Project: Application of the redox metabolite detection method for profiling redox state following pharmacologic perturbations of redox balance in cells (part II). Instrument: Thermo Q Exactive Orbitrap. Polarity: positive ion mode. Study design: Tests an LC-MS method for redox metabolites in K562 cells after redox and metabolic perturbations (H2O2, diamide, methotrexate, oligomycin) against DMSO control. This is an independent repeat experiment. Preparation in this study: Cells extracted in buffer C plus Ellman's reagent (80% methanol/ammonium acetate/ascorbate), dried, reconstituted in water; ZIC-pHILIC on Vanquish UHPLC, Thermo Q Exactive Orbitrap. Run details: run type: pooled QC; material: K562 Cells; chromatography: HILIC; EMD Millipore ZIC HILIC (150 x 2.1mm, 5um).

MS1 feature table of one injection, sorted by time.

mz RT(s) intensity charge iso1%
203.015 497 6.1e4 - -
226.107 497 5.1e4 - -
399.144 497 4.8e4 - -
304.175 497 4.4e4 - -
234.134 497 4.2e4 - -
123.117 497 4.2e4 - -
262.165 497 3.7e4 - -
342.300 497 3.6e4 - -
181.122 497 3.0e4 - -
168.123 497 2.8e4 - -
234.185 500 9.5e4 - -
190.035 500 8.6e4 - -
148.097 500 5.9e4 - -
442.909 500 5.3e4 - -
382.001 500 4.5e4 - -
278.202 500 4.3e4 - -
177.055 500 3.8e4 - -
127.075 500 2.8e4 - -
213.094 502 9.9e4 - -
474.379 502 9.6e4 - -
210.061 502 7.5e4 - -
285.182 502 6.8e4 - -
106.086 502 6.3e4 - -
208.045 502 6.2e4 - -
156.984 502 5.6e4 - -
181.033 502 5.0e4 - -
128.107 502 4.5e4 - -
394.352 502 4.3e4 - -
236.113 502 4.0e4 - -
310.310 502 3.9e4 - -
344.316 502 3.8e4 - -
198.112 502 3.8e4 - -
196.865 502 3.4e4 - -
246.134 502 3.3e4 - -
128.071 502 3.0e4 - -
526.431 502 2.9e4 - -
252.144 504 1.7e5 - -
212.084 504 1.5e5 - -
212.087 504 1.5e5 - -
80.948 504 1.1e5 - -
225.071 504 1.0e5 - -
244.118 504 8.2e4 - -
82.945 504 5.3e4 - -
138.906 504 4.6e4 - -
218.139 504 4.5e4 - -
79.021 504 4.5e4 - -
211.169 504 4.4e4 - -
226.128 504 4.3e4 - -
126.066 504 4.2e4 - -
245.150 504 4.0e4 - -
294.032 504 3.9e4 - -
207.159 504 3.6e4 - -
157.170 504 3.2e4 - -
223.064 504 2.8e4 - -
164.930 506 6.1e4 - -
256.820 506 4.4e4 - -
236.014 508 3.6e4 - -
292.941 508 3.2e4 - -
292.035 511 7.7e4 - -
230.027 511 7.6e4 - -
136.062 511 6.3e4 - -
125.036 511 5.7e4 - -
164.067 511 5.0e4 - -
114.055 511 5.0e4 - -
186.149 511 3.0e4 - -
203.041 513 5.0e4 - -
157.097 513 4.7e4 - -
282.221 513 4.4e4 - -
194.140 513 4.3e4 - -
162.076 513 4.0e4 - -
212.164 513 3.8e4 - -
170.118 513 3.6e4 - -
444.332 513 3.2e4 - -
222.112 513 3.2e4 - -
263.073 515 1.6e5 - -
229.079 515 1.4e5 - -
332.095 515 6.6e4 - -
225.196 515 6.3e4 - -
265.179 515 5.3e4 - -
234.134 515 4.1e4 - -
174.998 515 4.0e4 - -
261.121 517 1.6e5 - -
175.119 517 1.3e5 - -
310.113 517 1.0e5 - -
451.303 517 9.9e4 - -
131.118 517 9.1e4 - -
399.144 517 8.7e4 - -
414.140 517 8.1e4 - -
101.107 517 8.0e4 - -
212.106 517 7.4e4 - -
146.165 517 6.5e4 - -
951.041 517 6.4e4 - -
139.112 517 4.7e4 - -
277.179 517 4.1e4 - -
300.169 517 3.9e4 - -
138.066 519 1.5e5 - -
158.165 519 9.9e4 - -
170.129 519 8.4e4 - -
116.107 519 6.4e4 - -
233.175 519 5.0e4 - -
233.046 519 5.0e4 - -
280.162 519 4.8e4 - -
432.387 519 4.6e4 - -
338.050 521 1.2e5 - -
162.998 521 1.1e5 - -
180.087 521 1.1e5 - -
216.066 521 7.8e4 - -
307.026 521 7.8e4 - -
89.060 521 6.9e4 - -
165.001 521 6.4e4 - -
666.131 524 1.4e5 - -
210.998 524 9.7e4 - -
213.160 524 9.2e4 - -
150.112 524 6.9e4 - -
203.223 526 1.5e5 - -
249.155 526 1.3e5 - -
302.073 526 1.1e5 - -
87.055 526 1.1e5 - -
87.092 526 6.0e4 - -
399.031 528 1.7e5 - -
100.112 528 1.6e5 - -
496.215 528 1.3e5 - -
185.165 528 9.8e4 - -
309.128 528 9.1e4 - -
102.091 528 7.5e4 - -
83.060 530 1.2e5 - -
205.068 530 7.9e4 - -
261.242 530 6.4e4 - -
123.989 532 1.3e5 - -
307.026 532 1.2e5 - -
165.001 534 1.1e5 - -
335.157 534 9.2e4 - -
143.019 534 9.0e4 - -
251.185 534 8.7e4 - -
183.160 534 6.6e4 - -
560.470 534 6.0e4 - -
332.999 534 5.6e4 - -
252.123 534 5.3e4 - -
117.139 534 4.6e4 - -
207.159 534 4.4e4 - -
209.069 537 1.2e5 - -
180.978 539 1.4e5 - -
216.066 539 1.4e5 - -
391.101 539 1.3e5 - -
414.140 539 1.3e5 - -
180.087 539 1.3e5 - -
202.068 539 1.2e5 - -
263.073 539 1.1e5 - -
124.024 539 1.0e5 - -
551.096 539 8.7e4 - -
451.303 539 8.6e4 - -
165.051 539 8.0e4 - -
250.188 539 6.2e4 - -
219.018 539 5.8e4 - -
225.196 539 5.7e4 - -
143.040 539 5.6e4 - -
187.070 539 5.2e4 - -
399.080 539 5.0e4 - -
339.059 539 4.1e4 - -
445.164 541 1.5e5 - -
582.272 541 1.4e5 - -
339.345 541 1.2e5 - -
428.275 541 1.2e5 - -
140.002 541 7.9e4 - -
150.027 541 7.5e4 - -
150.112 541 6.2e4 - -
87.092 541 5.1e4 - -
252.144 541 5.1e4 - -
139.017 541 5.0e4 - -
155.118 541 4.8e4 - -
409.183 543 1.0e5 - -
708.079 543 9.7e4 - -
532.384 543 8.8e4 - -
244.165 543 8.0e4 - -
122.071 543 7.7e4 - -
253.103 543 4.8e4 - -
542.068 545 1.6e5 - -
169.051 545 1.5e5 - -
244.190 545 1.3e5 - -
421.335 545 1.3e5 - -
315.115 545 1.2e5 - -
359.091 545 1.0e5 - -
187.030 545 1.0e5 - -
237.108 545 9.5e4 - -
214.099 545 9.4e4 - -
212.085 545 9.1e4 - -
313.175 545 8.9e4 - -
112.087 545 8.7e4 - -
257.152 545 7.9e4 - -
193.144 545 7.3e4 - -
145.170 545 6.9e4 - -
190.035 545 6.8e4 - -
155.107 545 6.8e4 - -
566.155 545 6.8e4 - -
327.078 545 6.5e4 - -
89.060 545 6.5e4 - -
151.112 545 6.3e4 - -
664.461 545 5.8e4 - -
85.048 547 1.7e5 - -
119.086 547 1.5e5 - -
130.010 547 1.4e5 - -
332.331 547 1.1e5 - -
102.128 547 1.1e5 - -
241.154 547 1.0e5 - -
73.790 547 9.7e4 - -
434.334 547 9.1e4 - -
332.005 547 9.1e4 - -
73.789 547 7.5e4 - -
172.170 547 7.0e4 - -
90.091 547 6.0e4 - -
130.043 550 1.6e5 - -
208.169 550 1.3e5 - -
190.119 550 1.2e5 - -
480.083 550 1.1e5 - -
345.077 550 1.1e5 - -
441.996 550 1.0e5 - -
537.166 550 1.0e5 - -
391.284 550 9.5e4 - -
195.102 550 9.4e4 - -
538.163 550 5.9e4 - -
167.107 550 5.0e4 - -
358.201 552 6.6e4 - -
576.409 552 5.3e4 - -
214.986 554 1.7e5 - -
125.107 554 1.4e5 - -
545.030 554 1.3e5 - -
378.083 554 1.2e5 - -
795.055 554 1.2e5 - -
174.992 554 1.2e5 - -
113.023 554 1.2e5 - -
72.081 554 1.1e5 - -
108.011 554 1.0e5 - -
203.183 554 1.0e5 - -
150.112 554 9.3e4 - -
345.010 554 9.0e4 - -
143.048 554 8.7e4 - -
396.113 554 8.4e4 - -
130.033 554 8.0e4 - -
182.165 554 8.0e4 - -
130.060 554 7.8e4 - -
127.019 554 6.2e4 - -
204.044 556 1.6e5 - -
276.998 556 1.6e5 - -
449.051 556 1.6e5 - -
256.012 556 1.4e5 - -
88.039 556 1.4e5 - -
159.029 556 1.4e5 - -
230.027 556 1.2e5 - -
134.058 556 1.2e5 - -
219.047 556 1.2e5 - -
340.000 556 1.2e5 - -
508.105 556 1.2e5 - -
287.096 556 1.2e5 - -
566.042 556 1.2e5 - -
398.020 556 1.1e5 - -
324.023 556 1.1e5 - -
400.028 556 1.1e5 - -
127.021 556 1.0e5 - -
210.061 556 1.0e5 - -
157.074 556 9.9e4 - -
222.097 556 9.8e4 - -
405.059 556 9.7e4 - -
131.118 556 8.8e4 - -
421.037 556 8.1e4 - -
150.000 556 7.5e4 - -
103.956 556 7.5e4 - -
225.196 556 7.4e4 - -
484.106 556 7.3e4 - -
253.032 556 7.3e4 - -
162.076 556 6.3e4 - -
138.016 558 1.3e5 - -
280.044 558 1.1e5 - -
172.152 558 1.1e5 - -
139.050 558 1.1e5 - -
550.065 558 1.1e5 - -
521.042 558 1.0e5 - -
295.000 558 9.2e4 - -
499.047 558 7.9e4 - -
151.112 558 7.6e4 - -
552.075 558 7.2e4 - -
116.071 558 6.8e4 - -
566.155 558 6.6e4 - -
488.358 558 6.5e4 - -
176.103 558 6.5e4 - -
523.071 558 6.4e4 - -
156.040 560 8.4e4 - -
331.062 560 7.3e4 - -
316.982 560 7.2e4 - -
203.053 560 6.6e4 - -
399.011 560 6.2e4 - -
156.070 560 6.0e4 - -
357.064 560 6.0e4 - -
212.053 562 1.3e5 - -
347.039 562 9.0e4 - -
416.067 562 7.2e4 - -
532.384 562 6.5e4 - -
237.108 562 6.2e4 - -
212.105 562 5.5e4 - -
112.076 562 5.5e4 - -
127.087 562 4.5e4 - -
253.180 562 3.8e4 - -
190.071 565 1.6e5 - -
261.121 565 1.3e5 - -
396.027 565 1.0e5 - -
346.017 565 9.3e4 - -
367.999 565 8.3e4 - -
366.992 565 7.8e4 - -
236.073 565 7.6e4 - -
178.123 565 6.6e4 - -
101.060 565 6.3e4 - -
165.113 565 5.3e4 - -
117.091 565 4.9e4 - -
170.062 565 4.8e4 - -
172.133 565 4.7e4 - -
376.059 565 4.5e4 - -
157.097 565 4.5e4 - -
384.402 565 4.0e4 - -
233.175 565 4.0e4 - -
193.095 567 1.4e5 - -
249.095 567 1.4e5 - -
537.042 567 1.0e5 - -
333.176 567 9.5e4 - -
185.032 567 8.5e4 - -
589.032 567 8.0e4 - -
418.009 567 8.0e4 - -
170.129 567 7.9e4 - -
112.087 567 6.8e4 - -
611.012 567 6.7e4 - -
198.124 567 6.1e4 - -
358.233 567 5.8e4 - -
139.018 567 5.8e4 - -
227.175 567 5.5e4 - -
145.170 567 5.4e4 - -
399.347 567 5.3e4 - -
560.470 567 4.9e4 - -
140.082 567 4.8e4 - -
87.092 567 4.8e4 - -
209.069 567 4.8e4 - -
117.139 567 4.5e4 - -
620.436 567 4.5e4 - -
324.216 567 4.4e4 - -
290.269 567 4.2e4 - -
137.082 567 4.2e4 - -
191.040 567 3.9e4 - -
183.149 567 3.6e4 - -
413.000 569 1.6e5 - -
178.059 569 1.3e5 - -
214.032 569 8.5e4 - -
399.032 569 7.5e4 - -
285.200 569 7.1e4 - -
158.165 569 7.1e4 - -
236.977 569 6.9e4 - -
432.091 569 5.8e4 - -
193.144 569 5.4e4 - -
617.031 569 4.6e4 - -
143.107 569 4.0e4 - -
242.985 571 6.9e4 - -
152.128 571 5.7e4 - -
210.998 571 5.3e4 - -
576.410 571 4.7e4 - -
353.120 571 4.1e4 - -
582.272 573 8.9e4 - -
314.146 573 5.6e4 - -
166.107 573 5.0e4 - -
169.134 575 6.4e4 - -
260.027 575 6.4e4 - -
136.062 578 1.6e5 - -
610.231 578 1.2e5 - -
214.099 578 1.0e5 - -
257.152 578 9.3e4 - -
261.242 578 6.5e4 - -
463.147 578 5.8e4 - -
184.044 580 1.7e5 - -
397.071 580 1.6e5 - -
333.060 580 1.6e5 - -
184.102 580 1.3e5 - -
224.027 580 1.2e5 - -
516.152 580 1.1e5 - -
391.284 580 1.1e5 - -
331.069 580 8.6e4 - -
146.165 580 7.2e4 - -
405.095 582 1.6e5 - -
298.555 582 1.6e5 - -
183.734 582 1.3e5 - -
263.049 582 1.2e5 - -
411.103 582 1.1e5 - -
317.082 582 1.1e5 - -
436.342 582 7.1e4 - -
150.027 582 6.5e4 - -
481.618 584 1.4e5 - -
170.042 584 1.3e5 - -
516.126 584 1.2e5 - -
184.416 584 1.1e5 - -
211.056 584 1.1e5 - -
379.096 584 1.1e5 - -
560.115 584 8.8e4 - -
91.771 584 5.8e4 - -
184.047 586 1.5e5 - -
381.151 586 1.3e5 - -
375.078 586 8.9e4 - -
